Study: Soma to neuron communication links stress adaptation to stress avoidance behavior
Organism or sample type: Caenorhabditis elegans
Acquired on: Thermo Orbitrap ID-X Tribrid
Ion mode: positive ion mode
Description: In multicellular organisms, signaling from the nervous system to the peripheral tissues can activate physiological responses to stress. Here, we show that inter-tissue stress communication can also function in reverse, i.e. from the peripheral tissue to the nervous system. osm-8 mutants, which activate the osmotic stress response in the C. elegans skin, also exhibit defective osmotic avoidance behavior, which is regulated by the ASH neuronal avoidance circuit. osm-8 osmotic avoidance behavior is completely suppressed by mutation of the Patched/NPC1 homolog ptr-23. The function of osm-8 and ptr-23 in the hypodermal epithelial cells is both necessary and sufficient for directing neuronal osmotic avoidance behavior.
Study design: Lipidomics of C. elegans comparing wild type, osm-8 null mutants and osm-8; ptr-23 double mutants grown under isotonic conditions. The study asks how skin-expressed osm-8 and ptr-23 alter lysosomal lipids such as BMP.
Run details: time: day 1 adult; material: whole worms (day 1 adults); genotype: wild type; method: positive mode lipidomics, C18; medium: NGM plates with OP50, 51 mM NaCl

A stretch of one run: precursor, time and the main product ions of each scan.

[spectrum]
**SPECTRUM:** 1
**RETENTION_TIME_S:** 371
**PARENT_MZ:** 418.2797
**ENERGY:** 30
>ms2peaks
{51.948, 34%}; {59.060, 60%}; {71.086, 38%}; {88.112, 100%}; {169.085, 35%};
{288.123, 33%}

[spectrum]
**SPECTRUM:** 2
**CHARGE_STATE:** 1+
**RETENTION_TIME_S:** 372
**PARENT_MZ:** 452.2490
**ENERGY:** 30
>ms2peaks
{71.023, 57%}; {81.913, 62%}; {89.059, 100%}; {93.114, 65%}; {239.148, 90%}

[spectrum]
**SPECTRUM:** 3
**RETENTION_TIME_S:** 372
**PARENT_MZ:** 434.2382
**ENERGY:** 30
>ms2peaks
{59.060, 64%}; {82.869, 33%}; {88.112, 100%}; {113.062, 28%}; {235.209, 31%}

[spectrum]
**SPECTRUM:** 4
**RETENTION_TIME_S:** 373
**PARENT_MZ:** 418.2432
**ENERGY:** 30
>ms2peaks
{50.973, 39%}; {88.112, 100%}; {97.065, 41%}; {102.127, 42%}; {107.085, 35%};
{123.081, 38%}; {187.803, 34%}

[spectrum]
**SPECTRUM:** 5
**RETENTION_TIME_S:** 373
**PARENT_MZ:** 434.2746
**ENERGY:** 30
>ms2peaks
{59.060, 77%}; {74.562, 38%}; {75.387, 41%}; {88.112, 100%}; {128.515, 40%};
{160.237, 38%}; {210.676, 41%}; {264.630, 37%}

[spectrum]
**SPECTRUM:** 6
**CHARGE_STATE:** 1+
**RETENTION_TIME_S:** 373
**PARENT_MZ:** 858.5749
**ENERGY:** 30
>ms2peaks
{184.073, 100%}; {210.984, 3%}; {499.773, 3%}; {675.498, 14%}

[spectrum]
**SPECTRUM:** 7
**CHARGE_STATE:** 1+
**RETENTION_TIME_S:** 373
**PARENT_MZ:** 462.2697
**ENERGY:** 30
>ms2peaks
{88.112, 100%}; {95.086, 37%}; {97.065, 63%}; {99.044, 46%}; {102.128, 57%};
{253.964, 48%}; {378.183, 39%}; {443.228, 38%}

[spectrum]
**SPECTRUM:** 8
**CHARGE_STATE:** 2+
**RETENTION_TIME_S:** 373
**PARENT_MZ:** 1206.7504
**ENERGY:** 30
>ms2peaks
{166.159, 26%}; {202.107, 26%}; {216.123, 100%}; {284.186, 9%}; {285.181, 23%};
{298.201, 30%}; {367.259, 12%}; {391.741, 9%}; {485.286, 17%}; {499.301, 19%};
{568.361, 10%}; {581.379, 13%}; {674.919, 9%}; {782.479, 13%}; {864.556, 10%};
{1065.663, 8%}; {1100.190, 9%}; {1206.751, 70%}; {1548.924, 8%}; {1832.126, 9%};
{2116.306, 16%}; {2117.310, 9%}

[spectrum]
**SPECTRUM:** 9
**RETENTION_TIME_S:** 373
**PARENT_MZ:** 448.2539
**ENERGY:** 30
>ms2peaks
{59.060, 38%}; {88.112, 100%}; {99.043, 25%}; {137.097, 23%}

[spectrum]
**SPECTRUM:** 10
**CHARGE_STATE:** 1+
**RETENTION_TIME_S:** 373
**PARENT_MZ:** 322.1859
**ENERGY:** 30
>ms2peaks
{54.166, 92%}; {72.222, 87%}; {126.200, 91%}; {139.754, 92%}; {158.768, 100%}

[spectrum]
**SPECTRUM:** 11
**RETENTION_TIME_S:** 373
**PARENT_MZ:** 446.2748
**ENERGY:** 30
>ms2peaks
{59.060, 55%}; {77.955, 26%}; {88.112, 100%}; {102.128, 42%}; {105.061, 32%};
{127.038, 32%}; {148.938, 31%}; {257.030, 30%}; {340.095, 29%}

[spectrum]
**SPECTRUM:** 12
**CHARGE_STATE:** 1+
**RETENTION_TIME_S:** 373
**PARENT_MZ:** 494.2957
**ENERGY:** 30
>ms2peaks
{59.061, 100%}; {83.981, 80%}; {101.060, 82%}; {168.168, 68%}

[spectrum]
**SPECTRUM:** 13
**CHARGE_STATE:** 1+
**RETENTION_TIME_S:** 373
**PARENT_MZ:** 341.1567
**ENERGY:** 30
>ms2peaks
{123.042, 44%}; {170.081, 40%}; {209.079, 67%}; {341.157, 100%}

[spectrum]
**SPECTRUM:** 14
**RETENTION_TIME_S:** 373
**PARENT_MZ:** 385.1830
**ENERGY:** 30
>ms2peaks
{88.112, 100%}; {123.041, 90%}; {137.020, 60%}; {255.123, 71%}

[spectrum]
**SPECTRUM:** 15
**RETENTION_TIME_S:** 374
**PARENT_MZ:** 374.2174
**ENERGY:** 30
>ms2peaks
{57.937, 47%}; {59.060, 90%}; {74.097, 72%}; {88.112, 100%}; {324.077, 55%}

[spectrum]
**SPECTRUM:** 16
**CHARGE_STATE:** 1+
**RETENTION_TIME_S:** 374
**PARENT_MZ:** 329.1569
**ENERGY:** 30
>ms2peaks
{53.849, 71%}; {59.060, 83%}; {69.201, 72%}; {69.844, 72%}; {84.637, 90%};
{177.516, 75%}; {329.157, 100%}

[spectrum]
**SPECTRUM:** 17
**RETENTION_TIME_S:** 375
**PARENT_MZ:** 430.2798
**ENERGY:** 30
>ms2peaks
{59.060, 83%}; {88.112, 100%}; {275.161, 42%}; {305.060, 34%}; {360.418, 38%}

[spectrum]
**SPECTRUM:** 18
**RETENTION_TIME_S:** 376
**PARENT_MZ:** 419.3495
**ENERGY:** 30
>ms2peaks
{55.000, 7%}; {57.070, 20%}; {59.060, 24%}; {60.970, 6%}; {71.086, 24%};
{85.101, 10%}; {118.120, 7%}; {123.042, 12%}; {137.057, 12%}; {143.125, 7%};
{149.022, 13%}; {197.080, 9%}; {359.333, 7%}; {419.350, 100%}

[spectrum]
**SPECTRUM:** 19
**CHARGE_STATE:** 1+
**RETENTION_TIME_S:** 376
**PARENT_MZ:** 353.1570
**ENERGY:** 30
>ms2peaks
{100.113, 31%}; {123.081, 49%}; {183.112, 27%}; {209.078, 34%}; {265.140, 60%};
{353.156, 100%}

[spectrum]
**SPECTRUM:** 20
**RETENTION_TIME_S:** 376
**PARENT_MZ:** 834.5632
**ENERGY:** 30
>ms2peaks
{184.073, 100%}; {651.479, 3%}; {834.556, 3%}

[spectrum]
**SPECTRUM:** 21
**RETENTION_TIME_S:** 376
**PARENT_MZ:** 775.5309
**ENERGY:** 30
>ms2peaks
{86.096, 4%}; {184.073, 100%}

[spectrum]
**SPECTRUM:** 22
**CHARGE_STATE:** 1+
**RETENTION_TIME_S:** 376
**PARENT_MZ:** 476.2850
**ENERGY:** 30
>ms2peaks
{59.060, 100%}; {78.955, 35%}; {88.112, 55%}; {143.986, 43%}

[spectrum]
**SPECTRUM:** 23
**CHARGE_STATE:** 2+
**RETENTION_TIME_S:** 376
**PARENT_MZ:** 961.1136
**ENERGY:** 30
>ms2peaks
{166.159, 23%}; {167.162, 3%}; {202.106, 8%}; {285.182, 4%}; {367.260, 7%};
{385.269, 6%}; {485.290, 3%}; {649.942, 2%}; {650.449, 4%}; {668.452, 3%};
{750.504, 4%}; {750.981, 3%}; {942.125, 31%}; {942.626, 100%}; {943.125, 57%};
{943.630, 21%}; {944.136, 3%}; {1417.903, 4%}; {1701.067, 5%}; {1718.123, 4%};
{1719.104, 14%}; {1720.093, 8%}

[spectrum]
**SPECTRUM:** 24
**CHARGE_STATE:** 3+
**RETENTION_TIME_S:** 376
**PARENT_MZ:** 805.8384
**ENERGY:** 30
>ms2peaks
{166.159, 5%}; {184.073, 100%}; {185.077, 5%}; {202.107, 11%}; {216.123, 22%};
{285.183, 8%}; {298.199, 8%}; {325.723, 6%}; {485.287, 7%}; {568.366, 5%};
{623.466, 6%}; {666.766, 5%}; {667.098, 5%}; {733.803, 12%}; {734.135, 7%};
{734.468, 4%}; {747.455, 6%}; {805.832, 22%}; {983.588, 7%}; {1058.657, 6%};
{1059.156, 6%}; {1266.769, 5%}

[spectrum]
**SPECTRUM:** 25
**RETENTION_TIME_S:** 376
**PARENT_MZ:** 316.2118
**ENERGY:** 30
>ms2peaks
{80.922, 56%}; {102.091, 81%}; {111.044, 80%}; {141.060, 75%}; {281.137, 75%};
{316.213, 100%}

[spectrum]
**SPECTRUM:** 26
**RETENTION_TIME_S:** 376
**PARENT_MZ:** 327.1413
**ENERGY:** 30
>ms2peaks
{68.884, 66%}; {123.080, 100%}; {124.967, 78%}

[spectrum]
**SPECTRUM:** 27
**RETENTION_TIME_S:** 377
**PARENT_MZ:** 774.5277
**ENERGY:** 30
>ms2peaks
{86.096, 7%}; {146.981, 9%}; {184.073, 100%}; {293.210, 13%}; {378.803, 6%};
{599.504, 18%}; {633.506, 13%}

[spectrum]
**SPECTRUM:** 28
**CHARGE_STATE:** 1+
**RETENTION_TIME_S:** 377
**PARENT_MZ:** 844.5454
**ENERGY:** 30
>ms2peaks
{146.982, 8%}; {184.073, 63%}; {606.725, 4%}; {617.457, 5%}; {661.480, 100%};
{661.620, 7%}; {662.487, 10%}; {785.470, 27%}

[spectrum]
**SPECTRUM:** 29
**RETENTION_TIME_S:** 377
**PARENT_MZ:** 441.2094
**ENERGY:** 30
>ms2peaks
{59.060, 95%}; {88.112, 85%}; {325.981, 100%}

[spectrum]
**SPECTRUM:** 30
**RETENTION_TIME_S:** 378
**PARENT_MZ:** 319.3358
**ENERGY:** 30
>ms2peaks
{81.070, 100%}; {95.086, 96%}; {109.101, 96%}; {319.337, 51%}

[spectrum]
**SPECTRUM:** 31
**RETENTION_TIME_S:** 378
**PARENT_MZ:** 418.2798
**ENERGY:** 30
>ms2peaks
{59.060, 60%}; {88.112, 100%}; {97.064, 46%}; {141.066, 29%}

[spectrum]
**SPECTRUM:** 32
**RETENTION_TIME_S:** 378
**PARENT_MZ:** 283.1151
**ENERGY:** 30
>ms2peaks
{55.283, 54%}; {81.104, 44%}; {97.496, 52%}; {110.795, 39%}; {126.206, 49%};
{199.339, 46%}; {283.114, 100%}

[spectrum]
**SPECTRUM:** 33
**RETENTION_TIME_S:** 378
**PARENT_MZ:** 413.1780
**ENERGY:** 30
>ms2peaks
{59.060, 26%}; {189.016, 32%}; {209.079, 28%}; {275.238, 19%}; {301.141, 100%}

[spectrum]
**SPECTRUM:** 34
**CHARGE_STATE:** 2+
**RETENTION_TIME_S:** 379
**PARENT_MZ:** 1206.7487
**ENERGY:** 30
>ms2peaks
{166.158, 45%}; {202.107, 24%}; {216.123, 75%}; {285.182, 43%}; {298.200, 63%};
{367.261, 23%}; {499.303, 16%}; {568.363, 16%}; {574.377, 17%}; {581.379, 22%};
{782.483, 14%}; {816.517, 15%}; {851.542, 17%}; {958.607, 15%}; {1100.189, 24%};
{1206.744, 100%}; {1208.257, 20%}; {1334.785, 14%}; {1549.951, 15%}; {1832.106, 19%};
{2115.363, 17%}; {2116.320, 25%}

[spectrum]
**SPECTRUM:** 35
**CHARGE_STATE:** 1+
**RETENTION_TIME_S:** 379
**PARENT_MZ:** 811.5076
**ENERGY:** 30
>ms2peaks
{86.096, 22%}; {146.982, 54%}; {184.073, 100%}; {185.077, 8%}; {234.270, 3%};
{606.452, 5%}; {627.432, 18%}; {628.440, 87%}; {752.435, 21%}; {811.510, 12%}

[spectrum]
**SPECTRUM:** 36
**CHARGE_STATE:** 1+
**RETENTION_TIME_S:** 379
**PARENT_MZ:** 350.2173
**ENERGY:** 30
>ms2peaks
{56.797, 100%}; {63.827, 81%}; {92.673, 91%}; {100.227, 90%}; {141.800, 85%};
{194.356, 77%}; {210.533, 89%}

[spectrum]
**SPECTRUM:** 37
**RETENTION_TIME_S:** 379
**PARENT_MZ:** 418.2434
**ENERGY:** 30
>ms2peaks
{59.060, 40%}; {70.029, 38%}; {88.112, 100%}; {109.100, 43%}; {373.878, 34%}

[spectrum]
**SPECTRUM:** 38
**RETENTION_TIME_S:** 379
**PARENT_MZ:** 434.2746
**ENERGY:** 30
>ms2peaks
{59.060, 51%}; {88.112, 100%}; {99.044, 36%}; {331.368, 38%}; {357.392, 31%}

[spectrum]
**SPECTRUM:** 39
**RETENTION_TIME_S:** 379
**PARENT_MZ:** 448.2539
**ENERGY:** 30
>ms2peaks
{50.421, 18%}; {88.112, 100%}; {97.065, 31%}; {117.481, 17%}; {170.215, 19%}

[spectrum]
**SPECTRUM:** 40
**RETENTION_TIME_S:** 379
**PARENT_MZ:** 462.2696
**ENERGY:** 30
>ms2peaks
{59.050, 28%}; {59.060, 57%}; {88.112, 100%}; {101.060, 44%}; {102.128, 44%};
{128.147, 26%}; {159.065, 27%}; {197.154, 27%}; {332.758, 30%}; {335.299, 29%};
{454.722, 32%}

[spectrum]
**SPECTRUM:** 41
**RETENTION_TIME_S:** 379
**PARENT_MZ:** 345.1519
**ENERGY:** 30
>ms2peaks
{59.060, 100%}; {97.065, 77%}; {198.209, 45%}; {212.268, 49%}

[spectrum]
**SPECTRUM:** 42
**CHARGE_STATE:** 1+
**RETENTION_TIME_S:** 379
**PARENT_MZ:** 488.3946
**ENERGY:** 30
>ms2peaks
{59.060, 83%}; {69.087, 41%}; {88.112, 100%}; {97.065, 42%}; {135.887, 39%};
{140.048, 41%}; {144.051, 45%}; {149.188, 44%}; {227.978, 47%}

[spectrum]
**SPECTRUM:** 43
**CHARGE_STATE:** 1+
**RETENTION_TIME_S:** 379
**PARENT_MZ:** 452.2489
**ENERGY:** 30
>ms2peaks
{89.060, 92%}; {99.044, 74%}; {239.150, 100%}; {330.912, 84%}

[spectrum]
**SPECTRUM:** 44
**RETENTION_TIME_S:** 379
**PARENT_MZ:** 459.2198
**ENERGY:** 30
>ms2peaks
{59.060, 100%}; {79.067, 43%}; {159.065, 46%}; {369.644, 49%}

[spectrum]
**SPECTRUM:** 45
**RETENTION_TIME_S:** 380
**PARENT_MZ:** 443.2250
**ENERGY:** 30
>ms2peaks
{54.355, 53%}; {54.778, 60%}; {54.781, 58%}; {59.060, 100%}; {111.743, 53%};
{195.101, 63%}

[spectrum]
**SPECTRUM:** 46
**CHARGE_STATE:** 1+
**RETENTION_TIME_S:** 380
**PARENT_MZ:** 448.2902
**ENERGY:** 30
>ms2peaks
{59.060, 35%}; {88.112, 100%}; {97.065, 22%}; {242.039, 15%}

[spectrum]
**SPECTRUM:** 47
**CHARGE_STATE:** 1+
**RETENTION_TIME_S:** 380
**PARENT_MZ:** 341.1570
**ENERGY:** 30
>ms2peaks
{70.028, 59%}; {70.033, 54%}; {82.025, 53%}; {99.044, 63%}; {209.079, 87%};
{341.153, 100%}

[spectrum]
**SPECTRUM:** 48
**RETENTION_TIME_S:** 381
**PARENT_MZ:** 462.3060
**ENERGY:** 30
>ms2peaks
{59.060, 66%}; {88.112, 100%}; {99.044, 78%}; {102.128, 58%}; {113.060, 55%}

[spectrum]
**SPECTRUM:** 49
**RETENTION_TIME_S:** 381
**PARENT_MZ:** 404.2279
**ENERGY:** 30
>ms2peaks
{88.112, 100%}; {150.879, 33%}; {200.218, 33%}; {208.125, 31%}; {271.968, 30%}

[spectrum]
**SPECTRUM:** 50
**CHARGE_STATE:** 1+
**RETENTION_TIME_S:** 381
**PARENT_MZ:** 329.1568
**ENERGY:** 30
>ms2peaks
{50.381, 56%}; {56.559, 57%}; {81.810, 54%}; {148.778, 49%}; {162.416, 66%};
{261.395, 56%}; {329.156, 100%}

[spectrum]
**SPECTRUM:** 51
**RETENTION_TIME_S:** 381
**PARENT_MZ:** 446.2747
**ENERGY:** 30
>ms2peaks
{54.137, 22%}; {80.672, 23%}; {88.112, 100%}; {102.127, 31%}; {428.924, 24%}

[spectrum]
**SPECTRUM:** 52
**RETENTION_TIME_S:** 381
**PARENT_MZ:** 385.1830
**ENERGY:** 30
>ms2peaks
{97.064, 100%}; {109.065, 76%}; {123.041, 53%}

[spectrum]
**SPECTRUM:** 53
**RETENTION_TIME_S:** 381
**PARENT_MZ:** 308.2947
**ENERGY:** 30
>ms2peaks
{78.959, 4%}; {106.085, 4%}; {211.179, 5%}; {236.905, 4%}; {308.294, 100%}

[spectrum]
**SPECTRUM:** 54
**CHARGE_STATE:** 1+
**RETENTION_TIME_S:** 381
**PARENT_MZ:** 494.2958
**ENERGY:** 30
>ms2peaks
{58.594, 94%}; {70.228, 92%}; {85.882, 88%}; {210.708, 100%}

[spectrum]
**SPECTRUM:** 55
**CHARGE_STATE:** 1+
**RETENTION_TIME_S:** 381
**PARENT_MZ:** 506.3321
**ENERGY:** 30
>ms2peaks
{88.112, 100%}; {220.260, 23%}; {224.153, 25%}; {444.733, 26%}

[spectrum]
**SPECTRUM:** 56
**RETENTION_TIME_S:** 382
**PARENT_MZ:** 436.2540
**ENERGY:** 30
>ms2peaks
{52.833, 13%}; {61.430, 13%}; {65.746, 14%}; {75.095, 13%}; {122.608, 14%};
{144.585, 15%}; {149.023, 100%}; {167.034, 29%}; {410.512, 17%}

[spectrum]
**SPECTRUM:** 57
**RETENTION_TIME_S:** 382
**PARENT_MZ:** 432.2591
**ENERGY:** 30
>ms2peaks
{58.422, 23%}; {74.096, 34%}; {88.112, 100%}; {94.171, 26%}; {291.607, 25%};
{405.804, 23%}

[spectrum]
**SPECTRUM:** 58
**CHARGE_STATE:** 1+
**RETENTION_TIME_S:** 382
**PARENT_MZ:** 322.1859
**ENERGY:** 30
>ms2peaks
{57.033, 94%}; {67.903, 78%}; {249.241, 100%}; {274.095, 87%}

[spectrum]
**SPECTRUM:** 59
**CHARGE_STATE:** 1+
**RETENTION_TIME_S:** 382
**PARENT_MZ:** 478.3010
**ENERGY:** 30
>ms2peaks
{63.875, 14%}; {79.164, 14%}; {88.112, 100%}; {109.474, 16%}; {253.443, 15%};
{274.650, 15%}; {369.210, 14%}; {440.931, 14%}

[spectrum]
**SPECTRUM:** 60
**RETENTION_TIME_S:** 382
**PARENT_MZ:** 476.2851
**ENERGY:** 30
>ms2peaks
{54.884, 66%}; {64.222, 74%}; {88.113, 100%}; {118.870, 69%}; {121.760, 74%};
{141.391, 71%}; {167.133, 74%}

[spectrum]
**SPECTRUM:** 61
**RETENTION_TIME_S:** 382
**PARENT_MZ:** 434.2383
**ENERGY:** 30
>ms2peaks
{74.096, 49%}; {88.112, 100%}; {94.041, 33%}; {150.975, 37%}; {235.157, 36%}

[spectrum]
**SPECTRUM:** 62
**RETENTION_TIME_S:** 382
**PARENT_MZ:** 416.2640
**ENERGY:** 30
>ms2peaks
{67.984, 47%}; {88.010, 51%}; {88.112, 100%}; {119.085, 52%}; {374.207, 51%}

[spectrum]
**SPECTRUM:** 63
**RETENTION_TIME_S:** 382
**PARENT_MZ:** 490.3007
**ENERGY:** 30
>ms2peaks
{58.881, 32%}; {61.367, 28%}; {88.112, 100%}; {99.997, 24%}; {190.039, 26%}
